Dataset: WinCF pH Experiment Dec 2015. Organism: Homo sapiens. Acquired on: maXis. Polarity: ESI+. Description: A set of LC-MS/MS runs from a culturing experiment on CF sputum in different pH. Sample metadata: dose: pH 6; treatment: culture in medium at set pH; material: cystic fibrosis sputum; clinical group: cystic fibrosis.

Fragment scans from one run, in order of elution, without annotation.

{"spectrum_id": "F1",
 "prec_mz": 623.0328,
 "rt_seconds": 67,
 "moz": [122.0590, 136.0603, 187.1418, 217.0674, 246.1363, 289.1320, 292.1042, 343.9825, 376.8812, 392.8905, 393.9734, 405.1089, 415.9561, 434.9651, 461.3583, 464.9049, 477.9866, 539.8350, 540.0064, 589.7662, 621.1038, 623.0388],
 "rel_int": [23, 20, 22, 23, 23, 21, 19, 21, 22, 19, 23, 27, 24, 18, 23, 18, 22, 20, 53, 19, 32, 100]}

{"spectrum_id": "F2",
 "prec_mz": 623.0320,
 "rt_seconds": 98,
 "moz": [152.0426, 152.0623, 168.0014, 171.0713, 326.9724, 332.8437, 353.9703, 354.8596, 361.9728, 364.8455, 409.0723, 413.2202, 413.2606, 413.9803, 478.0061, 524.9927, 539.9966, 559.0194, 585.8772, 586.2093, 592.6768, 623.0347],
 "rel_int": [18, 29, 20, 18, 17, 20, 19, 16, 22, 19, 23, 21, 17, 18, 31, 28, 16, 19, 17, 17, 23, 100]}

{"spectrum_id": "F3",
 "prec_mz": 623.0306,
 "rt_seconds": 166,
 "moz": [142.9419, 270.1496, 302.9886, 324.9017, 339.2798, 344.9608, 350.0081, 364.8153, 368.0385, 369.9747, 393.9716, 410.9121, 413.9765, 420.8365, 455.9967, 457.0862, 466.0295, 477.9887, 534.1053, 540.0056, 558.0204, 623.0336],
 "rel_int": [27, 23, 24, 45, 34, 33, 21, 23, 24, 28, 30, 25, 27, 23, 34, 28, 24, 22, 24, 77, 27, 100]}

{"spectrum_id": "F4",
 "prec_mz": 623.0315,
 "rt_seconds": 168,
 "moz": [117.0621, 122.0591, 148.9624, 276.9091, 298.8638, 337.1079, 349.9521, 357.0688, 366.9673, 394.8241, 394.9900, 412.8848, 429.9921, 441.1068, 482.4974, 506.8450, 532.9385, 538.0126, 540.0029, 566.9438, 593.1850, 623.0292],
 "rel_int": [27, 31, 29, 25, 19, 24, 22, 33, 21, 19, 21, 21, 31, 19, 27, 26, 20, 20, 63, 21, 22, 100]}

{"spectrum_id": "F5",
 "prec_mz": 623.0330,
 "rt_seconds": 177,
 "moz": [180.0126, 227.0952, 231.0639, 269.1048, 305.0612, 327.1665, 346.1949, 351.9608, 393.8963, 399.8965, 413.2767, 440.8721, 454.2171, 457.9787, 478.0014, 512.0994, 540.0051, 542.3511, 547.0837, 557.9998, 593.7370, 623.0402],
 "rel_int": [43, 37, 32, 32, 26, 31, 28, 27, 35, 27, 35, 29, 28, 31, 26, 27, 65, 34, 32, 35, 28, 100]}

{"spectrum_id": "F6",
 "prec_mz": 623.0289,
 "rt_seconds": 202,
 "moz": [116.0685, 136.0560, 138.0551, 243.1146, 257.0401, 319.1441, 320.1464, 336.0751, 386.9520, 408.1927, 422.2530, 453.4003, 454.1838, 457.2819, 461.1458, 496.0813, 507.2216, 513.2344, 579.1700, 620.1790, 621.2934, 623.0350],
 "rel_int": [30, 26, 27, 27, 27, 24, 23, 33, 26, 33, 23, 24, 25, 26, 30, 28, 23, 31, 24, 26, 23, 100]}

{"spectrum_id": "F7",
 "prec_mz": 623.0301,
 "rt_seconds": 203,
 "moz": [127.0575, 136.0744, 138.0574, 144.0636, 189.0534, 286.1285, 337.1483, 365.1837, 377.0324, 379.0114, 385.0926, 401.0505, 402.8201, 422.0771, 458.2302, 477.9734, 540.0071, 540.0808, 558.0203, 586.2240, 604.2321, 623.0313],
 "rel_int": [45, 45, 63, 67, 46, 55, 56, 48, 49, 55, 52, 54, 48, 61, 50, 46, 53, 60, 47, 63, 46, 100]}

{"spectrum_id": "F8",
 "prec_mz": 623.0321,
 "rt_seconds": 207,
 "moz": [112.0559, 155.0751, 187.1013, 247.0731, 263.0829, 268.1665, 286.1351, 305.2245, 307.9675, 318.8384, 331.9484, 351.2326, 352.9411, 368.1566, 374.9853, 440.3223, 448.1619, 480.2339, 540.0017, 571.7538, 577.2574, 623.0271],
 "rel_int": [25, 22, 29, 24, 26, 25, 29, 31, 27, 25, 24, 34, 25, 26, 28, 26, 29, 26, 33, 29, 23, 100]}

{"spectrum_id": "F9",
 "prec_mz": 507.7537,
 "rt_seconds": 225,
 "moz": [116.0693, 167.0890, 171.0743, 195.0858, 196.0874, 268.1273, 286.1370, 287.1413, 316.6646, 351.1878, 353.2134, 365.1623, 365.1703, 383.1910, 384.1949, 408.2161, 421.7090, 422.2054, 438.2276, 440.2104, 441.2176, 507.7597],
 "rel_int": [37, 8, 17, 34, 8, 11, 100, 17, 8, 15, 15, 12, 13, 44, 17, 8, 12, 11, 15, 39, 11, 9]}

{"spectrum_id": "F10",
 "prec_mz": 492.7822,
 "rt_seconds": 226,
 "moz": [116.0697, 136.0610, 138.0527, 153.1306, 171.1078, 202.1186, 213.1257, 278.1546, 281.1466, 287.1367, 310.1728, 324.2060, 330.6842, 338.1998, 338.6995, 339.2041, 354.1711, 368.2076, 372.7305, 386.7244, 387.2209, 408.6625],
 "rel_int": [40, 36, 19, 22, 19, 20, 29, 22, 19, 23, 26, 20, 24, 100, 32, 53, 23, 20, 19, 80, 38, 20]}

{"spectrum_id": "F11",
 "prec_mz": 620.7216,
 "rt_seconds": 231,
 "moz": [130.0915, 133.0649, 145.0458, 148.0467, 155.0800, 203.1032, 245.0789, 268.1599, 276.1059, 312.1084, 335.1507, 346.1357, 347.1818, 387.1745, 444.2059, 457.6938, 534.2519, 537.7222, 548.7498, 554.1932, 577.1569, 579.2507],
 "rel_int": [67, 69, 72, 71, 64, 63, 64, 67, 79, 68, 62, 84, 80, 68, 100, 62, 62, 63, 77, 77, 67, 97]}

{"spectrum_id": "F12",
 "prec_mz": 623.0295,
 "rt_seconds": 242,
 "moz": [104.1067, 110.0719, 122.0546, 136.0580, 137.0779, 159.0888, 160.0305, 161.0935, 216.0961, 222.1404, 227.1161, 258.1436, 289.9372, 304.9499, 317.9619, 357.1474, 394.2118, 430.0247, 458.8894, 538.3443, 540.0892, 548.0557],
 "rel_int": [68, 68, 80, 87, 84, 68, 81, 74, 77, 91, 84, 81, 78, 77, 72, 88, 77, 72, 75, 100, 88, 87]}

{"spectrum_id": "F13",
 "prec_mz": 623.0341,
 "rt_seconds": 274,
 "moz": [127.0508, 145.0986, 152.0550, 180.8940, 201.1307, 206.1119, 281.0833, 321.8524, 323.0697, 328.9420, 344.1933, 353.2439, 389.0076, 413.1639, 428.8390, 477.0157, 538.1653, 540.0054, 548.9365, 558.0378, 600.2513, 623.0295],
 "rel_int": [54, 48, 44, 55, 48, 49, 41, 43, 40, 42, 41, 44, 44, 39, 41, 43, 41, 70, 62, 77, 39, 100]}

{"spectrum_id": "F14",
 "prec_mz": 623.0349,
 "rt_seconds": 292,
 "moz": [136.0768, 155.0084, 204.1018, 256.1452, 273.1739, 299.1253, 323.1911, 340.2655, 350.2201, 383.1678, 399.2173, 415.9730, 416.8289, 453.2097, 473.1505, 483.7956, 505.2667, 528.9811, 540.0234, 605.9578, 608.9815, 623.0418],
 "rel_int": [57, 61, 50, 100, 60, 51, 51, 51, 46, 47, 48, 57, 48, 59, 55, 46, 50, 49, 79, 52, 46, 61]}

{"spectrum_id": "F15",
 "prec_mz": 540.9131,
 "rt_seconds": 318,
 "moz": [130.0937, 152.9975, 153.0247, 155.0924, 182.0723, 198.1279, 200.9512, 210.0659, 292.2269, 352.9450, 353.9450, 354.9434, 355.9441, 356.9411, 373.0974, 379.0313, 380.0337, 381.0297, 382.0276, 444.9207, 538.9149, 540.9108],
 "rel_int": [7, 19, 7, 7, 13, 7, 10, 13, 10, 100, 19, 97, 25, 9, 10, 54, 21, 58, 12, 8, 14, 46]}

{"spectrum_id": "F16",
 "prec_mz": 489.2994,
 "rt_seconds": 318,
 "moz": [119.0471, 159.1090, 184.0735, 197.0744, 221.1550, 223.1491, 232.1077, 255.0295, 258.1822, 262.1100, 263.9155, 265.1150, 281.1698, 294.0274, 377.6617, 413.2653, 414.2740, 415.2737, 452.2755, 470.2864, 471.2840, 489.3003],
 "rel_int": [20, 20, 23, 19, 20, 16, 25, 18, 19, 16, 18, 19, 18, 16, 18, 25, 26, 18, 17, 32, 31, 100]}

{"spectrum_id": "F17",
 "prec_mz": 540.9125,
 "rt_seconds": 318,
 "moz": [152.9997, 200.9509, 202.9484, 210.0632, 274.0217, 301.1191, 352.9455, 353.9482, 354.9418, 355.9452, 356.9507, 357.9332, 372.9706, 379.0305, 380.0356, 381.0283, 382.0377, 383.0446, 444.9226, 458.9492, 538.9100, 540.9102],
 "rel_int": [19, 11, 22, 8, 12, 7, 100, 35, 81, 21, 8, 12, 6, 32, 22, 45, 16, 12, 8, 7, 13, 35]}

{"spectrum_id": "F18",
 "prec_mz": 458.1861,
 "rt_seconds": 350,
 "moz": [135.0815, 192.8775, 194.0277, 222.0874, 243.1362, 261.1455, 289.2814, 295.2185, 306.0310, 313.2793, 319.1933, 320.1910, 323.2206, 326.8181, 335.1946, 337.2044, 338.2050, 339.2217, 355.2169, 371.8891, 377.1869, 399.0346],
 "rel_int": [27, 14, 18, 14, 16, 12, 13, 13, 13, 12, 55, 14, 12, 15, 14, 100, 13, 14, 17, 12, 13, 16]}

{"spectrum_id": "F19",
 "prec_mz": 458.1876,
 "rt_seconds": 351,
 "moz": [107.1076, 119.0851, 129.0573, 135.0794, 136.9174, 172.9398, 239.0983, 255.1342, 257.1514, 265.0696, 271.1894, 281.1164, 289.1763, 303.2168, 319.1938, 319.2964, 320.1965, 337.2010, 338.2097, 339.2104, 355.2133, 356.2174],
 "rel_int": [7, 6, 12, 6, 7, 11, 6, 6, 6, 6, 6, 6, 6, 7, 100, 6, 16, 95, 30, 6, 25, 6]}

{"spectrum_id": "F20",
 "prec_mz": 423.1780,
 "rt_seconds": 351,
 "moz": [105.0663, 142.9366, 144.9322, 182.0615, 184.0706, 185.0754, 194.1134, 200.2012, 208.1087, 221.0544, 221.1106, 239.0921, 251.1709, 264.2675, 277.0977, 280.8464, 302.0996, 324.2210, 335.1943, 351.1803, 356.2127, 421.2054],
 "rel_int": [12, 100, 29, 10, 9, 11, 8, 9, 8, 8, 9, 9, 9, 8, 11, 9, 10, 9, 11, 9, 9, 14]}

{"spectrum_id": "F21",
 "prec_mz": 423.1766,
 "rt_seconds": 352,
 "moz": [124.0835, 126.0533, 135.1159, 136.9290, 138.0876, 142.9370, 151.1443, 177.1302, 182.0775, 197.0827, 198.9682, 204.0335, 247.0136, 265.1796, 278.0217, 282.1405, 286.2089, 290.2895, 323.2587, 337.1954, 344.2334, 359.2884],
 "rel_int": [10, 11, 13, 12, 10, 100, 10, 10, 11, 10, 12, 11, 11, 10, 10, 15, 11, 11, 11, 12, 10, 10]}

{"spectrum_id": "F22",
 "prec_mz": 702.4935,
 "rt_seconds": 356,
 "moz": [120.0709, 142.9371, 184.0721, 229.1250, 244.2657, 288.2860, 289.2925, 289.3353, 290.2880, 304.2354, 381.1507, 382.1410, 389.2388, 413.2809, 418.0758, 423.1249, 425.1703, 437.1943, 438.1932, 531.0633, 565.5626, 567.0528],
 "rel_int": [15, 11, 65, 24, 11, 100, 23, 11, 15, 21, 13, 12, 13, 13, 14, 13, 11, 18, 13, 12, 12, 12]}

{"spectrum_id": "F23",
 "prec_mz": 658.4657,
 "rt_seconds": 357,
 "moz": [113.0576, 120.0752, 122.0612, 166.1691, 184.0761, 240.0583, 244.2585, 244.8749, 246.1271, 286.2694, 296.1240, 303.2189, 308.2883, 320.2989, 337.3232, 347.0127, 422.1053, 435.3304, 437.1922, 512.1308, 532.2776, 597.4143],
 "rel_int": [19, 14, 13, 14, 13, 12, 100, 15, 11, 12, 12, 18, 14, 20, 13, 14, 12, 12, 35, 13, 13, 14]}

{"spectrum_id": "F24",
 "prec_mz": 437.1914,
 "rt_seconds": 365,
 "moz": [104.1047, 125.0776, 179.9220, 210.8969, 212.1604, 215.0747, 227.9619, 233.0931, 259.0952, 267.1744, 295.0953, 299.1148, 299.2504, 303.1184, 304.1217, 308.1628, 331.9665, 355.2109, 358.2418, 359.2396, 382.8135, 437.1924],
 "rel_int": [6, 5, 6, 6, 5, 6, 6, 6, 7, 6, 6, 7, 6, 47, 10, 6, 7, 5, 6, 6, 7, 100]}

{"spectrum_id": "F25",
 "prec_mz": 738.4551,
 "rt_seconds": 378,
 "moz": [129.1070, 184.0716, 185.0755, 337.1079, 380.2778, 437.1916, 438.1965, 439.2057, 440.3347],
 "rel_int": [4, 11, 4, 5, 4, 100, 23, 6, 4]}

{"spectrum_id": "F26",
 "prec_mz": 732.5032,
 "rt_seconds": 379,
 "moz": [104.1067, 184.0709, 207.0547, 264.2579, 314.2967, 314.3461, 316.3213, 318.2458, 318.2979, 319.2275, 319.2954, 320.1567, 320.2491, 337.1004, 407.2087, 419.1804, 437.1904, 438.1927, 466.2180, 503.3065, 617.1817, 626.2180],
 "rel_int": [14, 100, 15, 13, 13, 14, 77, 12, 60, 13, 23, 12, 13, 26, 14, 14, 87, 19, 12, 15, 12, 13]}

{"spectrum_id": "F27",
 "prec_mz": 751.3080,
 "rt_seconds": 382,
 "moz": [119.0868, 181.8901, 188.0381, 335.2198, 337.1011, 337.2311, 338.1075, 338.2341, 338.3725, 339.1103, 339.3093, 340.2502, 387.0772, 418.0721, 435.1800, 437.1904, 438.1925, 438.2520, 462.8508, 463.1503, 647.0446, 707.2238],
 "rel_int": [7, 5, 6, 10, 38, 9, 20, 6, 6, 10, 7, 6, 7, 8, 6, 100, 36, 8, 6, 6, 6, 6]}

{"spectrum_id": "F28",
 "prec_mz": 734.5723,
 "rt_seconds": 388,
 "moz": [104.1048, 139.0050, 173.0166, 184.0720, 185.0774, 301.1919, 323.2556, 329.1296, 337.2614, 338.2956, 341.3813, 391.2000, 419.1703, 422.8292, 435.1696, 437.1919, 438.1768, 476.2762, 521.3459, 535.1857, 547.1077, 551.7068],
 "rel_int": [11, 13, 11, 100, 20, 11, 11, 11, 12, 13, 11, 12, 12, 13, 13, 23, 13, 11, 11, 11, 11, 13]}

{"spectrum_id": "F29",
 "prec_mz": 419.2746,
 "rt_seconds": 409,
 "moz": [108.0396, 118.0882, 130.0893, 149.0256, 164.0135, 180.0794, 181.0264, 184.0698, 190.9853, 208.1260, 229.0740, 232.9384, 260.2403, 278.9376, 305.2072, 323.2269, 339.2156, 357.2042, 360.2088, 397.2218, 417.2674, 419.2752],
 "rel_int": [15, 15, 14, 25, 13, 14, 14, 38, 18, 13, 15, 15, 17, 19, 14, 14, 18, 15, 16, 14, 19, 100]}

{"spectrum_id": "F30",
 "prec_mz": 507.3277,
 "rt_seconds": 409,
 "moz": [97.1033, 104.1075, 142.0188, 174.0693, 184.0674, 195.0008, 195.9653, 197.0019, 219.9977, 250.1482, 258.2781, 265.1087, 286.3022, 292.2916, 293.2113, 327.2926, 426.1630, 429.3001, 461.2545, 462.2679, 474.1110, 507.3256],
 "rel_int": [18, 25, 12, 12, 34, 12, 13, 13, 13, 16, 16, 16, 13, 16, 13, 15, 17, 12, 29, 13, 12, 100]}

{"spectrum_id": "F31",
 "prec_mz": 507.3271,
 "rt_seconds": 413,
 "moz": [104.1055, 106.0465, 113.1294, 117.0770, 119.0817, 149.1006, 184.0704, 185.0726, 227.0501, 242.2748, 251.1613, 254.1252, 254.2830, 262.1387, 324.3174, 335.3069, 341.2957, 371.0302, 426.8973, 461.2618, 462.2669, 507.3287],
 "rel_int": [25, 14, 14, 14, 16, 15, 43, 14, 15, 13, 16, 14, 14, 14, 14, 14, 21, 14, 14, 32, 28, 100]}

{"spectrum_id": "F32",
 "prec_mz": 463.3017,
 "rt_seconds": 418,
 "moz": [107.0892, 128.0724, 129.1410, 136.0883, 166.0838, 170.9959, 184.0696, 186.0857, 190.0606, 194.0775, 231.1306, 261.2193, 292.2989, 304.0309, 310.3005, 341.2563, 342.3074, 355.2231, 405.2856, 417.2876, 453.2815, 463.3006],
 "rel_int": [11, 9, 8, 8, 10, 8, 12, 8, 8, 8, 8, 9, 15, 9, 8, 9, 8, 8, 8, 9, 8, 100]}

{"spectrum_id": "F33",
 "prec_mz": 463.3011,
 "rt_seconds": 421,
 "moz": [95.0844, 104.1087, 119.0904, 123.1222, 169.0310, 173.0818, 200.0971, 201.1051, 210.0879, 240.0301, 241.1469, 243.1154, 249.2590, 310.2988, 316.2417, 321.3173, 340.3129, 343.2237, 377.1906, 390.2709, 420.3143, 463.3011],
 "rel_int": [10, 9, 10, 11, 9, 9, 10, 9, 13, 10, 9, 8, 9, 9, 9, 12, 8, 11, 11, 12, 8, 100]}

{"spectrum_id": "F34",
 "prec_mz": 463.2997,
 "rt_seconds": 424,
 "moz": [150.0758, 156.0794, 161.0305, 173.1263, 178.1186, 199.0833, 214.1457, 227.1792, 235.1250, 263.9252, 280.1474, 292.2973, 293.0567, 294.3185, 318.0898, 322.3124, 337.1554, 351.2699, 352.2953, 390.3063, 411.2344, 463.3034],
 "rel_int": [6, 9, 7, 6, 7, 7, 7, 7, 7, 6, 7, 10, 7, 7, 7, 7, 10, 9, 8, 6, 7, 100]}

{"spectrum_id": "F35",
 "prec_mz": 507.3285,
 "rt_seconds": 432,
 "moz": [113.0853, 120.9646, 142.0592, 155.0084, 195.0005, 198.0554, 243.1115, 259.1160, 306.2850, 341.3064, 342.3025, 343.3108, 358.7917, 378.3617, 380.2511, 391.1909, 421.2141, 444.2541, 461.2625, 462.2657, 505.3027, 507.3280],
 "rel_int": [2, 4, 2, 2, 5, 2, 2, 2, 2, 8, 4, 3, 2, 2, 2, 2, 2, 4, 13, 10, 2, 100]}

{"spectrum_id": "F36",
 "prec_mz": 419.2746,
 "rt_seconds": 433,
 "moz": [98.9890, 107.9653, 118.0840, 130.0948, 140.1441, 142.0576, 184.0704, 192.9531, 201.0180, 240.0217, 260.7057, 264.2704, 285.2013, 293.1344, 294.1385, 307.2251, 318.3171, 334.1823, 337.2068, 339.2116, 375.3592, 419.2761],
 "rel_int": [6, 5, 11, 7, 5, 8, 7, 7, 5, 5, 5, 8, 6, 15, 9, 5, 5, 8, 5, 6, 5, 100]}

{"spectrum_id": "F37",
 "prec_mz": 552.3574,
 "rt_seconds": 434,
 "moz": [99.0226, 102.1366, 104.1051, 125.1311, 155.0109, 155.1198, 173.0245, 177.1067, 215.1420, 238.0392, 259.2792, 263.1412, 270.3177, 307.2146, 321.9879, 345.2490, 354.2572, 359.1231, 381.3955, 409.3341, 420.3351, 552.3588],
 "rel_int": [9, 10, 10, 10, 11, 10, 11, 12, 9, 11, 12, 10, 30, 10, 10, 10, 12, 10, 11, 10, 10, 100]}

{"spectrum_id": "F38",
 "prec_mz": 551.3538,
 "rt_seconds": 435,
 "moz": [104.1067, 122.0700, 133.0855, 184.0697, 199.0944, 225.0477, 233.0990, 252.1643, 258.2683, 270.3117, 271.3160, 275.1783, 293.1484, 293.2778, 323.2496, 411.3814, 434.3106, 445.2541, 445.2834, 463.2448, 478.2099, 551.3531],
 "rel_int": [5, 8, 5, 13, 7, 5, 5, 4, 5, 9, 6, 4, 5, 4, 7, 6, 4, 6, 5, 5, 5, 100]}

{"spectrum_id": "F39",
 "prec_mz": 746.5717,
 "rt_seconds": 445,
 "moz": [123.1157, 138.0574, 155.1075, 170.0459, 184.0725, 184.1195, 185.0721, 186.0751, 195.0009, 197.1444, 204.0858, 335.2189, 339.2866, 351.2143, 353.3113, 448.2339, 560.1392, 576.5369, 603.5347, 605.5505, 606.5535, 607.5707],
 "rel_int": [8, 7, 7, 10, 100, 9, 10, 12, 7, 7, 7, 8, 11, 7, 7, 7, 7, 6, 13, 53, 21, 10]}

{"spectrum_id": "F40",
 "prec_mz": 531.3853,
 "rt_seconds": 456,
 "moz": [100.0717, 104.1081, 112.0517, 119.0856, 120.9664, 129.1002, 143.0131, 163.0093, 220.2099, 252.1581, 258.2747, 321.2247, 370.3377, 409.3296, 418.3277, 471.2926, 473.2952, 474.2989, 489.2873, 492.3051, 529.3694, 531.3864],
 "rel_int": [12, 12, 11, 10, 10, 12, 11, 11, 11, 10, 21, 10, 18, 15, 10, 12, 16, 20, 22, 10, 20, 100]}

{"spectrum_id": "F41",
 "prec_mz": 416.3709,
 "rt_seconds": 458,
 "moz": [123.0406, 129.0899, 130.0944, 150.0344, 156.9523, 164.1127, 166.0693, 170.0380, 180.9513, 183.1872, 184.0719, 210.8940, 213.1664, 252.0918, 262.2452, 264.2663, 266.1687, 300.2642, 341.1790, 345.2117, 349.2347, 381.2709],
 "rel_int": [8, 100, 16, 9, 9, 9, 9, 8, 8, 7, 56, 9, 9, 8, 8, 41, 8, 11, 8, 8, 8, 11]}

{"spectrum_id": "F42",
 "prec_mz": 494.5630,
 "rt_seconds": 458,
 "moz": [104.1047, 132.0761, 149.0134, 178.0151, 184.0717, 216.0817, 217.0999, 228.1961, 258.0384, 270.1886, 270.3244, 276.2050, 295.2285, 302.1308, 320.3310, 322.2089, 324.3499, 349.2124, 356.3178, 451.2562, 459.8191, 494.5624],
 "rel_int": [7, 7, 7, 7, 11, 7, 8, 8, 9, 8, 8, 7, 8, 7, 7, 9, 7, 8, 7, 8, 7, 100]}

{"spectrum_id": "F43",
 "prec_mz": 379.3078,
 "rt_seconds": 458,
 "moz": [98.9830, 101.9799, 121.0998, 146.1060, 149.0207, 154.9415, 161.1037, 171.1154, 193.1673, 234.1444, 255.0294, 267.1809, 268.2934, 296.1857, 312.2875, 320.2527, 335.1689, 359.3381, 360.3466, 377.2697, 377.3410, 379.3077],
 "rel_int": [14, 11, 12, 16, 15, 12, 22, 13, 14, 15, 13, 12, 12, 13, 12, 12, 15, 20, 17, 14, 14, 100]}

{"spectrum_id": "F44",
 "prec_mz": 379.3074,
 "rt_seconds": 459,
 "moz": [110.0719, 121.0749, 130.0755, 133.0993, 140.1415, 149.1069, 171.1206, 183.0848, 184.0670, 185.0699, 204.1215, 224.0616, 239.0859, 245.1425, 250.2517, 264.2633, 311.1826, 322.2836, 323.2229, 361.2815, 377.1825, 379.3087],
 "rel_int": [8, 7, 9, 9, 7, 13, 8, 8, 30, 8, 8, 8, 8, 11, 8, 13, 17, 8, 9, 9, 7, 100]}

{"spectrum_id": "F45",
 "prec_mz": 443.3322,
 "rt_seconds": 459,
 "moz": [97.0973, 127.0417, 129.1453, 141.0892, 148.0612, 153.1255, 174.1452, 184.0733, 196.0709, 205.1082, 237.0614, 261.1195, 261.2512, 270.3094, 281.2329, 312.2979, 313.2014, 337.2093, 339.2208, 369.1182, 402.3210, 443.3324],
 "rel_int": [8, 8, 8, 7, 8, 7, 7, 13, 7, 7, 7, 8, 9, 7, 7, 8, 8, 9, 7, 8, 9, 100]}

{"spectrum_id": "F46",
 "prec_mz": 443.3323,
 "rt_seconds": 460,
 "moz": [104.1007, 109.1022, 124.1163, 129.1398, 130.0870, 141.1672, 162.9459, 165.1126, 184.0713, 221.1175, 264.2584, 283.2069, 313.2132, 318.1537, 321.1998, 323.0481, 337.1978, 367.3677, 389.6703, 395.2746, 440.4057, 443.3326],
 "rel_int": [5, 6, 7, 7, 6, 6, 5, 5, 11, 5, 5, 5, 5, 6, 6, 5, 7, 5, 7, 5, 5, 100]}

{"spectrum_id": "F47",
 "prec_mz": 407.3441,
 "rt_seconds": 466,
 "moz": [121.0990, 133.0855, 143.1201, 163.1412, 184.0704, 185.0744, 230.1763, 260.1278, 264.2639, 265.2660, 279.1532, 291.2386, 292.2879, 299.1868, 312.3260, 341.2633, 347.2526, 363.2900, 390.2903, 405.2572, 405.2867, 405.3288],
 "rel_int": [17, 9, 10, 8, 100, 10, 12, 9, 43, 19, 11, 9, 13, 8, 11, 10, 8, 8, 10, 8, 15, 19]}

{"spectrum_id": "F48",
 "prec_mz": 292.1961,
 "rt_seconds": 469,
 "moz": [118.0404, 133.0638, 134.0653, 161.0578, 162.0600, 179.0691],
 "rel_int": [6, 36, 5, 100, 10, 5]}

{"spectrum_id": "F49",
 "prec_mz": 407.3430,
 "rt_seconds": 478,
 "moz": [95.0864, 184.0705, 191.1392, 195.1158, 197.1191, 205.1882, 207.1292, 264.2635, 265.2646, 293.3000, 294.3037, 329.2628, 359.1569, 360.2411, 364.7734, 368.3856, 370.2576, 386.3369, 388.2785, 390.2632, 391.2614, 405.2550],
 "rel_int": [10, 100, 8, 8, 8, 8, 9, 17, 32, 8, 11, 10, 8, 11, 9, 8, 10, 9, 9, 8, 8, 8]}

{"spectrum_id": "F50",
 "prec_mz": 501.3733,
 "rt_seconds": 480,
 "moz": [97.0660, 124.9331, 163.1438, 178.1211, 178.9446, 184.0744, 188.0732, 205.2022, 247.1574, 249.1742, 254.2775, 258.2811, 289.0478, 316.1249, 322.2266, 331.2062, 332.2453, 337.3743, 364.1924, 416.3051, 499.3864, 501.3739],
 "rel_int": [11, 11, 11, 15, 15, 20, 14, 15, 12, 12, 18, 13, 11, 13, 15, 11, 12, 13, 11, 13, 12, 100]}

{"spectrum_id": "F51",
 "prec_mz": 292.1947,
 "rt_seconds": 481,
 "moz": [118.0412, 133.0631, 134.0657, 161.0578, 162.0598, 179.0697],
 "rel_int": [10, 44, 8, 100, 14, 11]}

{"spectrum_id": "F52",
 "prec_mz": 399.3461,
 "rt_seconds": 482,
 "moz": [130.0506, 134.0418, 136.0697, 147.0783, 150.1415, 184.0715, 185.0781, 195.1728, 220.2129, 224.1688, 233.0748, 243.1546, 244.2625, 264.2660, 310.3022, 331.2122, 337.3123, 339.2216, 357.2305, 359.2527, 374.1579, 379.3634],
 "rel_int": [14, 22, 13, 16, 15, 100, 30, 15, 20, 14, 14, 13, 13, 32, 13, 14, 15, 16, 16, 19, 14, 13]}

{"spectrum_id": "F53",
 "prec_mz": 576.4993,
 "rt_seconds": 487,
 "moz": [119.0839, 133.0696, 161.0587, 169.9058, 173.1158, 179.0672, 180.0692, 184.0710, 230.0799, 239.1198, 250.2424, 267.2633, 268.2979, 284.3220, 286.3081, 287.3109, 291.1981, 339.3015, 435.8284, 479.3367, 515.2994, 552.4910],
 "rel_int": [10, 15, 66, 10, 10, 84, 24, 17, 11, 11, 10, 10, 11, 10, 100, 22, 18, 10, 10, 10, 11, 10]}

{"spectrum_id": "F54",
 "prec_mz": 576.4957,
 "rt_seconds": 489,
 "moz": [107.0481, 113.1339, 161.0564, 162.0600, 164.0059, 179.0684, 180.0731, 181.0796, 184.0717, 239.2461, 284.3222, 286.3073, 287.1281, 287.3117, 291.1508, 301.1332, 339.2249, 344.1970, 415.3408, 419.3289, 435.3143, 435.8286],
 "rel_int": [6, 6, 49, 10, 6, 51, 35, 6, 25, 6, 6, 100, 7, 25, 6, 7, 7, 6, 6, 8, 6, 6]}

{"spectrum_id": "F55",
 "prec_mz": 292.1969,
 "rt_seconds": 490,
 "moz": [103.0527, 133.0634, 134.0672, 161.0578, 162.0610, 179.0670],
 "rel_int": [6, 47, 8, 100, 10, 12]}

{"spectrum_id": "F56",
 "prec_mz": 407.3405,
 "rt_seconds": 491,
 "moz": [110.1033, 124.9983, 129.0686, 144.1637, 159.1140, 182.9855, 184.0704, 185.0728, 194.0913, 205.1198, 210.9778, 254.2808, 259.2022, 264.2630, 265.2676, 265.3190, 319.1935, 349.2162, 349.3202, 369.1223, 405.1895, 407.3392],
 "rel_int": [4, 8, 4, 6, 4, 4, 34, 5, 5, 4, 4, 4, 4, 18, 10, 4, 5, 4, 4, 4, 4, 100]}

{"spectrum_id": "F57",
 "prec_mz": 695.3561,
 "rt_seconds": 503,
 "moz": [138.0551, 184.0696, 185.0756, 189.1628, 190.0908, 372.2917, 414.2719, 428.3163, 450.2984, 525.1872, 552.5242, 553.2720, 581.2457, 582.2456, 637.3015, 638.3057, 638.3598, 639.3270, 641.8075, 655.4454, 659.2899, 693.5445],
 "rel_int": [10, 54, 17, 10, 10, 11, 10, 12, 9, 18, 11, 9, 68, 16, 100, 38, 9, 16, 9, 12, 20, 9]}

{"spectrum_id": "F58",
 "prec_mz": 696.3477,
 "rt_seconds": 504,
 "moz": [126.0513, 131.0844, 138.0607, 155.0110, 164.0085, 184.0710, 186.0707, 216.9830, 232.1292, 312.2564, 337.2631, 380.1698, 393.0827, 472.3297, 527.2957, 581.2442, 582.2503, 583.2480, 637.3083, 638.3083, 659.2869, 681.1874],
 "rel_int": [5, 5, 7, 5, 5, 7, 7, 5, 5, 5, 5, 5, 5, 5, 5, 31, 7, 7, 48, 14, 100, 6]}

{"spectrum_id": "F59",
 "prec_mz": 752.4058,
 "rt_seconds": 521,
 "moz": [59.8942, 122.0592, 124.9989, 143.1036, 146.9791, 184.0707, 184.1168, 185.0701, 186.0777, 199.0779, 366.1399, 440.2726, 488.3277, 573.4854, 608.5597, 618.6105, 694.4771, 709.3811, 710.3781, 711.3799, 712.3896, 748.6318],
 "rel_int": [8, 7, 12, 7, 10, 100, 6, 6, 11, 8, 11, 9, 6, 13, 6, 6, 6, 37, 19, 40, 12, 7]}

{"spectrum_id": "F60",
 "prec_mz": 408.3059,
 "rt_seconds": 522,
 "moz": [94.0233, 119.0190, 122.0571, 135.0769, 150.0882, 167.0959, 184.0721, 188.1172, 199.1004, 220.2044, 250.1736, 250.2113, 254.2463, 261.1104, 264.2675, 265.2678, 266.3079, 281.1968, 292.3055, 338.3433, 339.2172, 351.1884],
 "rel_int": [9, 10, 9, 9, 12, 10, 100, 10, 9, 9, 21, 10, 9, 12, 22, 9, 12, 10, 13, 10, 13, 11]}

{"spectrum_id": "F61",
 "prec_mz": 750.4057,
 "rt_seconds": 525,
 "moz": [184.0710, 185.0727, 605.5457, 606.5499, 709.3813, 710.3889, 711.3729, 712.3811],
 "rel_int": [100, 14, 5, 6, 10, 7, 10, 4]}

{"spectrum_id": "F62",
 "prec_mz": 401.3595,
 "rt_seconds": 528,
 "moz": [95.0886, 109.0998, 110.1105, 123.1179, 124.9990, 127.1091, 133.0766, 137.1317, 146.0941, 172.1313, 184.0708, 207.2066, 222.0223, 234.2238, 264.2650, 264.3326, 287.1889, 301.2403, 322.2164, 325.2281, 381.2946, 399.3764],
 "rel_int": [11, 100, 19, 12, 19, 11, 14, 13, 12, 14, 87, 11, 13, 12, 11, 13, 11, 11, 12, 11, 11, 20]}

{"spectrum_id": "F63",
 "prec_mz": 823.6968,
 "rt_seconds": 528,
 "moz": [51.0552, 104.1048, 107.9674, 133.0835, 146.9831, 184.0707, 185.0733, 186.0707, 204.0842, 299.2045, 366.1457, 419.3006, 423.3416, 424.3439, 425.3405, 465.3519, 496.5508, 538.5925, 628.6082, 629.6061, 689.4568, 783.5423],
 "rel_int": [9, 7, 8, 8, 11, 81, 16, 11, 9, 7, 8, 7, 100, 21, 12, 8, 8, 9, 8, 7, 7, 7]}
